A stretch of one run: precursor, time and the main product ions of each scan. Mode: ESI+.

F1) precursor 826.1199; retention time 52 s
146.057|326  159.092|152  188.069|4712  189.073|858  205.096|1027  206.099|116  227.076|115  540.009|320  622.029|10000  623.033|1196  624.030|194  644.010|148

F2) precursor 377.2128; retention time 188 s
146.056|1161  188.053|591  188.073|726  222.987|469  377.211|10000

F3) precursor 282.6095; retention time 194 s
77.027|553  84.079|1884  109.100|522  114.014|595  114.035|4895  115.037|679  116.048|1425  126.032|459  128.051|647  130.083|1017  141.054|527  142.065|595  144.014|590  144.044|10000  145.045|720  146.058|522  147.112|616  151.088|470  154.036|746  157.073|632  160.040|3054  169.070|684  174.056|558  186.050|475  187.082|600  196.058|652  197.081|731  198.078|757  201.062|637  202.048|3362  212.081|861  225.076|496  226.062|751  227.063|657  228.072|564  259.053|595

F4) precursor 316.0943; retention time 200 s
84.082|2057  96.065|2159  99.086|2083  111.039|2725  131.063|4551  139.036|10000  139.070|2468  152.954|2520

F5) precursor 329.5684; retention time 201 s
114.035|5752  115.040|381  116.048|455  120.009|1742  122.025|1171  142.029|360  143.062|495  144.043|10000  145.048|1418  148.007|425  151.982|2428  160.041|6377  161.041|899  162.037|417  169.074|324  170.057|312  170.087|320  174.054|631  177.032|1450  189.069|483  195.025|421  197.070|1025  200.034|495  202.048|4568  203.048|771  212.081|622  213.066|847  213.090|361  217.061|748  218.024|317  228.073|813  241.030|915  242.097|356  257.035|514  259.049|493  285.035|533

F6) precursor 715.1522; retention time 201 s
114.034|526  122.026|1423  127.049|675  130.049|1234  131.044|420  145.060|529  153.997|844  160.042|3977  177.031|4753  177.998|1545  179.047|899  195.026|1986  197.020|482  202.049|3394  217.061|1702  223.021|4109  231.077|826  234.050|551  235.020|1716  259.069|4609  260.073|856  263.013|910  276.095|730  280.041|1254  298.051|10000  299.055|1404  300.048|1075  303.041|587  328.091|823  362.076|397  385.113|431  418.105|1681  419.103|380  481.091|472  556.115|1731  557.116|551

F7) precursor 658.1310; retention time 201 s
114.035|479  120.010|519  122.025|769  144.043|312  145.058|600  151.984|2781  153.976|316  153.997|608  160.041|3486  177.031|2264  179.046|763  189.071|365  195.023|1102  202.048|3147  203.055|278  213.065|285  217.063|2471  231.072|664  241.030|10000  242.031|873  242.092|416  243.023|644  252.048|345  259.066|3298  260.060|374  285.031|389  298.052|1586  303.047|493  374.117|439  378.075|469  380.093|1000  418.107|1758  419.107|388  499.094|2952  500.094|644  658.125|297

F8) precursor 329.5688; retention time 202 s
87.023|314  114.036|6279  115.039|500  120.009|1620  122.024|1433  126.038|297  128.052|514  142.031|349  143.065|291  144.043|10000  145.045|1409  146.061|352  151.982|2048  154.029|378  157.075|304  160.042|4558  161.039|740  162.037|358  174.056|442  177.033|1849  179.050|357  185.069|546  197.069|867  200.039|706  201.061|569  202.050|3486  203.051|809  212.080|608  213.067|974  217.062|385  228.071|364  229.042|319  241.031|648  245.035|354  257.039|300  259.053|649

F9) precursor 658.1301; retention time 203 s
114.036|591  144.046|614  145.056|314  151.981|1045  160.042|4861  161.044|377  177.032|1765  177.995|698  178.029|414  179.047|1299  195.025|1876  197.069|601  202.049|3892  214.076|341  217.064|3284  219.059|467  223.022|417  232.003|344  241.031|10000  242.038|711  242.093|497  243.031|300  250.988|290  255.061|364  259.069|4109  260.070|567  285.032|621  298.051|948  303.043|895  374.113|491  380.093|1188  400.092|334  418.100|1678  499.095|1449  500.100|394  501.087|300

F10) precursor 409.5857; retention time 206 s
114.036|2993  115.038|816  117.979|461  120.009|966  121.015|455  128.051|472  144.043|10000  145.059|433  151.983|1649  157.132|489  160.038|1804  180.094|533  181.067|522  186.019|478  186.058|1510  187.052|566  188.067|455  202.082|444  215.082|555  216.090|699  226.054|800  240.071|527  241.032|1061  243.074|744  264.108|478  266.065|428  275.056|577  300.047|844  318.059|1549  319.061|522

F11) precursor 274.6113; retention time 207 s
84.078|735  85.084|180  87.025|211  100.037|122  101.059|118  114.035|3584  115.039|268  116.048|615  126.036|136  128.051|209  130.086|544  139.084|151  142.030|278  143.035|168  144.043|10000  145.047|883  146.056|259  154.032|218  155.059|292  160.041|1775  161.045|175  162.036|136  179.060|136  183.053|164  186.052|768  189.072|140  199.049|265  200.038|239  201.064|229  226.060|190  227.068|367  228.038|132  228.078|465  229.077|171  245.035|279  270.086|123

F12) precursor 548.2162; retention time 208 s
84.080|1703  114.037|765  129.101|531  130.084|4077  131.090|517  141.100|703  144.043|7393  145.047|583  147.112|5864  148.113|756  160.041|8501  174.059|1019  186.054|10000  187.056|1077  201.063|438  215.081|2551  228.075|732  243.021|385  243.074|6772  244.079|709  245.034|560  270.079|709  283.110|339  287.047|2561  288.050|537  302.147|327  351.050|595  360.099|320  371.176|446  376.132|453  384.098|641  389.182|4270  390.178|670  402.111|3284  403.115|901  548.214|318

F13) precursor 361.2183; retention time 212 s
100.992|142  114.032|246  121.065|134  144.042|206  145.014|289  163.028|323  174.039|142  180.972|149  181.038|256  189.041|479  196.084|149  207.030|129  207.051|633  218.092|204  233.069|558  247.055|130  251.079|707  252.075|129  269.041|175  277.096|817  299.060|145  303.177|132  321.121|363  347.133|172  359.146|210  359.190|271  361.219|10000

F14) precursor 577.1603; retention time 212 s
115.040|452  128.047|430  137.072|428  139.083|503  144.042|10000  145.046|1322  154.030|482  157.061|622  172.039|1204  175.070|5356  176.074|510  183.074|969  186.053|8911  187.058|905  195.058|1727  227.048|5127  227.101|424  228.054|521  229.120|1193  237.066|462  241.064|1561  242.065|443  256.070|512  259.053|568  261.031|1292  283.071|515  303.040|1613  304.045|784  305.079|486  313.083|417  331.095|813  487.126|3188  488.127|850  529.138|954  559.141|435  577.159|1810

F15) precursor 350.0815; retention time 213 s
113.033|176  114.036|3552  115.038|286  116.033|176  116.048|380  120.011|156  122.025|928  130.049|602  131.044|483  131.992|194  142.030|251  143.061|159  144.043|10000  145.046|1164  160.042|3210  161.044|327  162.034|213  172.043|210  177.032|1844  177.998|445  179.048|191  186.054|1926  187.057|232  189.069|206  195.026|185  199.050|186  200.035|334  217.062|240  227.069|236  228.074|630  235.019|321  243.075|243  245.038|378  252.077|145  287.048|339  298.051|171

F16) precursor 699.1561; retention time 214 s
114.036|387  116.071|412  122.026|964  130.048|1506  131.048|341  133.084|276  144.043|2666  145.054|321  160.042|3582  177.032|3569  177.998|1095  179.046|748  186.054|5771  187.057|583  195.024|1804  215.080|2062  223.020|2158  228.075|329  235.020|1851  243.076|6226  244.078|767  245.038|264  260.104|327  273.034|290  287.048|1360  288.051|334  298.052|10000  299.053|1160  300.049|954  312.096|931  369.117|338  402.108|1954  403.108|419  419.099|297  465.092|296  540.120|901

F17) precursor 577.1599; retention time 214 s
115.039|651  139.085|718  144.042|10000  145.047|604  157.060|771  172.041|661  175.069|3381  176.074|430  183.072|690  186.055|5791  187.055|1198  192.031|466  195.057|1923  199.999|512  215.051|409  217.048|462  227.048|3689  228.055|551  229.116|1198  241.065|875  245.042|402  259.050|612  261.035|1348  267.077|491  269.061|789  283.075|444  286.999|427  287.044|1017  299.071|515  303.042|1920  305.075|501  317.077|444  331.095|612  487.131|2129  488.131|1383  529.130|992

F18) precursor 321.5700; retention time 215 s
114.035|3123  115.039|209  116.047|481  120.011|872  122.025|497  142.030|316  143.058|246  144.043|10000  145.046|1012  146.058|114  151.982|611  154.031|129  160.041|2854  161.043|385  162.039|196  169.071|111  177.031|262  185.072|112  186.053|1553  187.056|307  189.068|236  197.068|105  199.046|156  200.035|197  204.064|125  215.081|204  217.064|132  218.025|191  227.069|372  228.075|618  241.030|360  243.020|143  243.075|154  245.035|370  252.073|141  287.046|364

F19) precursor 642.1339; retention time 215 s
114.034|733  120.009|343  122.025|566  144.043|4551  145.051|434  151.982|2385  153.997|320  160.042|4556  161.042|383  162.035|250  177.999|360  186.053|6323  187.057|711  195.024|1098  215.080|2012  216.084|309  223.020|273  228.074|591  241.030|10000  242.031|1066  243.026|1043  243.075|5601  244.078|768  245.035|247  270.085|356  287.047|2191  288.051|455  305.061|288  360.101|345  362.077|560  364.095|581  384.098|431  402.110|3010  403.112|657  483.097|1512  484.104|288

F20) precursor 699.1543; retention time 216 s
112.039|531  122.026|1495  130.048|2844  144.044|3625  145.043|679  145.058|753  153.998|920  160.041|4910  174.055|649  177.032|3752  177.996|2361  179.049|590  186.054|6172  187.054|664  195.024|1500  215.081|3315  216.084|1068  223.019|3208  235.020|2583  243.074|6919  244.082|502  260.101|1299  283.055|546  287.048|2549  291.165|753  298.052|10000  299.049|831  300.047|1628  312.096|1864  369.126|807  384.077|502  392.131|1987  402.113|1929  403.107|1166  457.240|467  540.126|1171

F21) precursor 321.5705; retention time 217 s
87.025|156  114.036|3210  115.037|189  116.031|214  116.047|439  120.009|651  122.025|541  137.069|123  142.032|234  143.061|207  144.043|10000  145.046|904  151.982|582  160.041|3071  161.042|243  162.038|136  177.031|170  186.053|1440  187.055|222  189.068|255  199.049|203  200.036|318  201.065|201  215.080|134  217.063|146  218.023|118  226.061|140  227.067|292  228.073|529  241.029|242  245.035|319  252.077|164  269.038|151  270.084|137  281.111|135  287.045|265

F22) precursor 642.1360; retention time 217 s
114.036|986  116.070|232  120.010|672  122.025|723  144.043|4973  145.051|541  151.983|3286  153.975|224  153.998|460  160.041|6299  161.043|424  177.998|445  179.048|359  186.053|7061  187.057|584  195.024|1342  215.080|2549  216.082|326  228.077|1054  241.029|10000  242.030|560  243.025|1068  243.074|5957  244.077|898  245.040|412  245.082|289  287.047|2410  288.047|462  305.056|391  362.076|429  364.094|542  384.099|433  402.107|2771  403.112|584  483.098|852  484.099|452

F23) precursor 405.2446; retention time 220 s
112.088|112  133.083|189  144.044|179  163.025|119  174.056|156  177.113|145  189.041|100  207.049|379  215.092|103  219.060|211  225.060|211  233.061|289  251.080|477  251.123|103  262.130|104  277.094|434  278.105|107  287.144|129  321.126|129  365.149|145  366.151|142  381.192|146  382.208|168  403.210|769  403.716|254  405.245|10000

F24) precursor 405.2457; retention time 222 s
85.026|219  133.087|263  159.051|285  189.042|342  207.057|334  209.145|214  251.079|417  255.076|236  262.131|222  277.104|269  337.199|326  403.221|230  405.244|10000

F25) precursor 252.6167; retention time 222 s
94.063|523  112.020|431  113.029|1395  116.046|1094  128.050|1390  130.060|499  139.081|387  144.044|10000  145.030|465  145.048|688  165.097|542  186.053|518  188.069|591  196.061|470  198.089|465

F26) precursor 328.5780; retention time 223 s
87.022|640  88.020|1229  107.022|302  114.017|429  114.036|2625  115.041|312  116.050|432  122.023|534  134.024|1254  144.015|487  144.044|10000  145.047|1061  155.033|294  160.041|3738  162.039|338  186.051|1182  189.028|418  228.076|952  245.035|622  247.082|316  252.071|298  267.206|284  287.053|298

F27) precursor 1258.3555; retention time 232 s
128.051|176  144.043|127  160.041|3789  161.044|203  174.057|2507  175.061|269  186.054|250  203.081|348  218.047|122  244.106|202  261.087|110  330.126|297  376.131|10000  377.135|2166  378.132|538  402.112|406  420.122|7480  421.123|1547  422.123|370

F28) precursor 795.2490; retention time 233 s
100.039|120  128.054|1241  144.045|683  145.048|132  146.064|221  160.043|1102  174.059|7046  175.061|506  176.054|264  186.057|1151  203.081|1263  204.086|110  217.099|113  244.109|846  245.108|177  263.136|177  330.127|864  331.129|167  376.132|10000  377.136|1750  378.133|556  420.123|704  421.120|136

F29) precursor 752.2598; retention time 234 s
100.040|187  102.037|104  114.036|197  128.051|1707  129.054|145  144.042|1079  145.045|104  146.062|209  160.042|3975  161.044|305  162.037|131  174.057|9268  175.059|830  176.054|387  186.053|1504  187.059|185  203.080|1257  204.081|171  241.098|122  244.108|1456  245.104|171  255.111|161  261.090|207  283.106|703  284.108|141  287.049|165  301.116|519  302.116|184  330.126|1048  331.127|247  376.131|10000  377.134|2324  378.130|619  402.111|359  420.120|1709  421.121|230

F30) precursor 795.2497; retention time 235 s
100.038|109  114.035|118  128.051|1113  144.042|797  146.062|226  160.041|2849  161.044|241  162.037|130  174.057|6602  175.059|551  176.054|279  186.053|928  203.080|953  204.082|115  244.107|892  245.112|118  330.127|868  331.125|136  376.131|10000  377.133|2146  378.131|488  402.110|390  403.112|102  420.121|2018  421.123|500

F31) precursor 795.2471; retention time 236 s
114.036|112  128.051|1165  129.054|112  144.043|867  145.046|111  146.061|265  160.041|2993  161.043|201  174.057|6992  175.059|696  176.055|265  186.053|1062  187.057|139  203.081|1040  204.083|134  244.107|949  245.108|134  330.125|836  331.129|178  376.131|10000  377.134|2234  378.131|479  402.110|331  420.121|1613  421.124|409  422.121|111

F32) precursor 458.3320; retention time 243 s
101.063|964  114.033|1167  120.016|525  128.053|3030  130.049|695  160.043|2085  161.042|525  174.060|2275  178.003|2131  180.001|10000  220.019|577  222.013|1895  239.041|911  255.036|577  263.052|525  267.009|525  277.044|787  280.067|708  333.103|597

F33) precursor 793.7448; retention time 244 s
169.090|884  169.128|988  174.058|1871  183.148|4478  184.149|695  185.055|2317  185.091|1698  197.129|1910  201.120|1123  203.070|1302  208.111|721  211.142|3694  213.085|10000  214.089|1107  230.115|847  231.059|1536  242.145|1145  284.125|4688  298.167|1221  310.098|1107  328.111|1600  339.203|4944  340.206|1460  376.126|2556  377.133|749  378.144|727  410.222|884  425.127|847  443.146|1807  514.177|3359  622.361|716  646.373|906  717.061|982  763.920|2219  764.429|2029  764.939|1595

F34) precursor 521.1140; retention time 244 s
117.993|813  118.065|855  130.062|957  144.043|8115  151.982|1764  160.042|1589  174.059|1192  181.057|1210  183.068|1300  184.075|837  186.055|3499  188.069|1132  196.034|1011  199.087|813  210.059|837  224.080|1667  226.096|2744  227.068|8931  228.074|3770  232.065|867  240.075|1908  243.077|3118  256.074|873  259.041|1005  269.041|1686  269.079|10000  270.083|4160  279.044|1017  297.144|2275  306.123|1024  324.131|1733  326.105|1462  341.137|3252  356.111|1078  368.122|981  402.110|1132

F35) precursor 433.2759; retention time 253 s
110.088|223  133.082|256  140.955|217  142.064|233  144.043|1545  145.048|285  160.039|334  174.056|637  181.084|246  186.049|360  188.073|347  203.082|238  219.075|373  227.069|243  244.106|202  269.082|520  431.252|261  433.276|10000

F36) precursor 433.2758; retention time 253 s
128.050|507  142.064|1210  144.042|1691  160.039|255  162.988|368  174.056|984  181.080|388  186.048|530  188.076|404  202.043|288  244.108|262  280.982|285  433.276|10000

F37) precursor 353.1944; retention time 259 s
151.071|1256  154.056|1191  169.075|663  179.067|709  182.059|1757  197.046|761  197.079|10000  198.087|1191  207.096|521  221.045|1035  237.114|612  239.063|612  259.996|527

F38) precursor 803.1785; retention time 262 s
160.042|120  182.023|220  210.057|447  241.060|185  259.999|121  281.063|181  313.035|126  313.083|1225  314.081|222  315.109|104  340.093|463  341.097|135  354.053|253  354.124|111  362.127|104  380.081|144  394.048|106  394.141|10000  395.143|1813  396.157|464  398.093|187  428.129|277  429.131|127  440.082|144  472.119|7466  473.123|1897  474.115|634  475.122|113

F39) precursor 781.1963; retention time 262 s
95.057|1063  121.037|1085  160.041|4329  161.041|213  162.036|311  163.073|196  164.080|1819  165.081|149  172.036|149  200.034|483  202.050|670  217.063|1930  232.064|453  241.063|150  249.087|280  259.050|923  260.051|307  273.077|242  285.033|161  291.096|1863  303.038|549  317.054|294  329.183|247  331.989|182  332.068|10000  333.069|1951  334.066|630  374.114|290  400.096|191  418.103|2407  419.108|732  420.104|355  450.071|194  450.130|3369  451.131|654  452.129|226

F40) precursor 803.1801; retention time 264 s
182.021|157  184.102|184  210.055|392  241.062|481  243.139|273  259.999|265  289.028|177  313.081|1095  325.079|188  340.094|253  354.050|167  354.098|161  355.092|263  362.132|169  394.138|10000  395.138|1243  428.121|171  472.116|8291  473.066|294  473.121|1333  473.221|177  474.117|387  593.569|194

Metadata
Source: Homo sapiens
Mass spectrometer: maXis
Material: plasma
Title: S aureus infection biomarkers
